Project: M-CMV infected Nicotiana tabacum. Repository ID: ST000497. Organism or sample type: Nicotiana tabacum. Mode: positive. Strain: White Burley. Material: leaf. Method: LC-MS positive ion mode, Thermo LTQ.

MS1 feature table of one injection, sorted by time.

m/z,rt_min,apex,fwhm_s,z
303.3,3.99,4.6e4,3,-
777.4,3.99,2.8e4,3,1
321.1,3.99,2.7e4,2,1
534.3,3.99,2.5e4,3,-
609.5,3.99,1.4e4,6,-
320.1,3.99,4.7e4,2,-
604.0,3.99,4.1e4,2,-
603.1,3.99,2.7e4,2,-
602.4,3.99,1.7e4,3,-
907.4,3.99,1.1e4,3,-
402.3,3.99,1.1e4,4,-
386.3,3.99,1.0e4,10,-
474.1,4.00,3.4e4,3,1
299.4,4.00,3.2e4,2,-
479.4,4.00,3.2e4,3,-
318.1,4.00,2.3e4,3,-
385.4,4.00,1.1e4,5,-
501.6,4.00,1.1e4,3,-
401.3,4.00,1.0e4,6,-
610.3,4.00,1.0e4,9,-
264.2,4.01,4.5e4,2,-
323.4,4.01,3.0e4,3,-
619.9,4.01,2.3e4,2,-
456.6,4.01,2.2e4,4,-
221.3,4.01,2.0e4,4,-
296.1,4.01,1.4e4,9,-
265.3,4.01,1.4e4,2,-
388.3,4.01,1.4e4,4,-
242.2,4.01,1.3e4,3,-
170.1,4.01,1.3e4,13,-
262.2,4.01,1.3e4,4,-
290.2,4.01,1.2e4,4,-
685.5,4.01,1.0e4,13,-
529.5,4.01,9.9e3,5,-
227.2,4.01,5.7e4,3,-
222.1,4.01,5.5e4,2,-
700.2,4.01,5.3e4,3,-
173.1,4.01,4.3e4,4,-
840.2,4.02,3.6e4,2,1
408.2,4.02,2.0e4,3,-
226.2,4.02,1.8e4,4,-
876.1,4.02,1.8e4,3,-
381.4,4.02,1.7e4,5,1
863.4,4.02,1.4e4,4,-
648.2,4.02,1.0e4,3,-
853.5,4.02,9.5e3,3,-
282.2,4.03,5.5e4,2,1
225.2,4.03,3.7e4,2,-
224.1,4.03,3.6e4,3,-
246.2,4.03,2.1e4,3,-
536.4,4.03,1.9e4,3,-
247.2,4.03,1.8e4,2,-
351.3,4.03,1.3e4,3,-
841.1,4.03,1.3e4,3,-
511.5,4.03,1.0e4,6,-
308.2,4.04,3.9e4,3,-
347.3,4.04,1.0e4,4,-
346.3,4.05,2.6e4,3,-
230.1,4.05,1.4e4,4,-
513.4,4.05,1.1e4,4,-
533.6,4.05,1.8e4,2,-
474.6,4.05,1.1e4,3,-
503.4,4.05,1.1e4,4,-
700.3,4.06,4.5e4,2,1
867.4,4.06,2.5e4,3,-
879.5,4.06,2.0e4,3,1
877.4,4.06,1.8e4,6,-
621.6,4.06,1.1e4,5,1
395.4,4.07,2.6e4,2,-
875.5,4.07,2.5e4,2,-
373.3,4.07,1.6e4,3,-
899.1,4.07,1.4e4,4,-
559.5,4.07,1.3e4,4,-
586.8,4.07,1.2e4,2,-
881.5,4.07,1.2e4,4,-
804.4,4.07,1.0e4,3,-
534.2,4.07,4.7e4,2,1
192.1,4.07,2.0e4,3,-
618.2,4.07,2.0e4,2,-
539.4,4.07,1.9e4,2,-
853.3,4.07,1.6e4,2,1
339.4,4.07,1.2e4,3,-
100.0,4.07,1.1e4,18,-
333.2,4.07,1.0e4,3,-
404.4,4.08,2.2e4,4,-
369.4,4.08,1.1e4,7,-
405.5,4.08,1.0e4,4,-
392.2,4.09,3.8e4,3,-
308.2,4.09,3.2e4,2,-
365.4,4.09,2.0e4,2,-
411.4,4.09,2.0e4,3,-
406.3,4.09,1.6e4,4,-
644.4,4.09,1.5e4,2,-
294.3,4.09,1.5e4,2,-
981.4,4.10,2.6e4,2,1
855.4,4.10,1.9e4,6,1
670.4,4.10,1.5e4,2,-
397.4,4.10,1.5e4,4,-
377.3,4.10,1.4e4,3,-
265.1,4.10,1.2e4,2,-
86.3,4.11,2.5e4,13,-
811.5,4.11,1.7e4,2,1
699.9,4.11,1.5e4,3,-
538.5,4.11,1.3e4,6,-
810.7,4.11,1.3e4,4,-
464.1,4.11,1.2e4,4,-
853.5,4.11,1.2e4,6,-
535.7,4.11,1.2e4,4,-
491.5,4.11,1.0e4,3,-
609.8,4.11,1.0e4,9,-
521.4,4.11,9.9e3,3,-
841.1,4.11,3.3e4,2,-
874.3,4.11,2.8e4,2,-
833.3,4.11,1.9e4,3,-
830.0,4.11,1.6e4,4,-
441.4,4.11,1.6e4,4,-
453.4,4.11,1.3e4,7,-
269.2,4.11,1.2e4,4,-
486.3,4.11,1.2e4,4,-
910.3,4.11,1.1e4,4,1
536.2,4.12,3.1e4,8,1
457.4,4.12,3.1e4,2,1
249.2,4.12,2.9e4,2,-
268.2,4.12,2.3e4,2,-
864.9,4.12,1.9e4,2,-
716.5,4.12,1.2e4,3,-
273.3,4.12,1.0e4,4,-
795.6,4.13,2.0e4,5,-
829.5,4.13,1.3e4,3,-
502.2,4.13,1.2e4,2,-
105.2,4.14,3.8e4,2,-
459.5,4.14,3.7e4,2,1
191.1,4.14,2.1e4,2,-
492.3,4.14,1.3e4,4,-
298.3,4.14,1.1e4,4,-
642.5,4.16,9.6e3,4,-
593.3,4.16,3.2e4,2,-
836.5,4.16,1.6e4,1,-
665.8,4.16,1.0e4,3,-
520.0,4.17,4.0e4,2,-
671.2,4.17,2.2e4,3,1
833.7,4.17,2.0e4,2,1
555.5,4.17,1.4e4,8,1
599.6,4.17,1.1e4,6,-
525.4,4.18,5.1e4,3,1
305.3,4.18,5.1e4,3,1
553.4,4.18,3.9e4,2,1
807.4,4.18,3.9e4,2,1
531.3,4.18,2.5e4,2,1
968.2,4.18,2.0e4,3,-
485.2,4.18,1.9e4,3,-
681.5,4.18,1.9e4,2,-
494.5,4.18,1.6e4,4,-
678.6,4.18,1.5e4,4,-
751.6,4.18,1.4e4,2,-
493.7,4.18,1.3e4,3,-
811.0,4.18,1.3e4,3,-
345.4,4.18,1.2e4,2,-
565.6,4.18,1.2e4,1,-
688.6,4.18,1.1e4,3,-
575.5,4.18,1.1e4,4,-
752.2,4.19,4.7e4,2,1
241.2,4.19,3.6e4,3,-
389.3,4.19,3.2e4,2,-
216.2,4.19,3.0e4,3,-
827.5,4.19,2.6e4,4,1
390.3,4.19,2.4e4,2,-
299.3,4.19,2.3e4,2,-
295.2,4.19,2.2e4,4,-
496.5,4.19,2.0e4,3,-
758.6,4.19,1.6e4,2,1
242.1,4.19,1.4e4,3,-
640.5,4.19,1.2e4,4,-
679.3,4.19,1.1e4,5,1
339.4,4.19,1.1e4,10,-
412.3,4.19,1.0e4,9,-
416.4,4.19,9.5e3,6,-
611.5,4.19,5.9e4,2,1
605.6,4.19,3.1e4,2,-
924.6,4.19,1.1e4,2,-
641.7,4.19,1.1e4,3,-
629.6,4.19,1.0e4,4,-
839.3,4.20,3.7e4,3,1
907.4,4.20,2.8e4,3,1
331.3,4.20,2.7e4,3,-
130.1,4.20,1.5e4,49,-
329.3,4.20,1.3e4,3,-
627.5,4.20,1.0e4,5,-
633.6,4.20,9.7e3,4,-
101.0,4.21,2.0e4,31,-
231.3,4.21,2.0e4,2,-
929.4,4.21,1.5e4,2,1
341.4,4.21,1.4e4,4,-
365.4,4.21,1.3e4,3,-
368.3,4.21,1.2e4,6,-
177.1,4.21,1.2e4,24,-
572.4,4.21,1.1e4,5,-
326.2,4.21,1.0e4,7,-
407.3,4.22,5.1e4,2,1
226.2,4.22,4.9e4,2,-
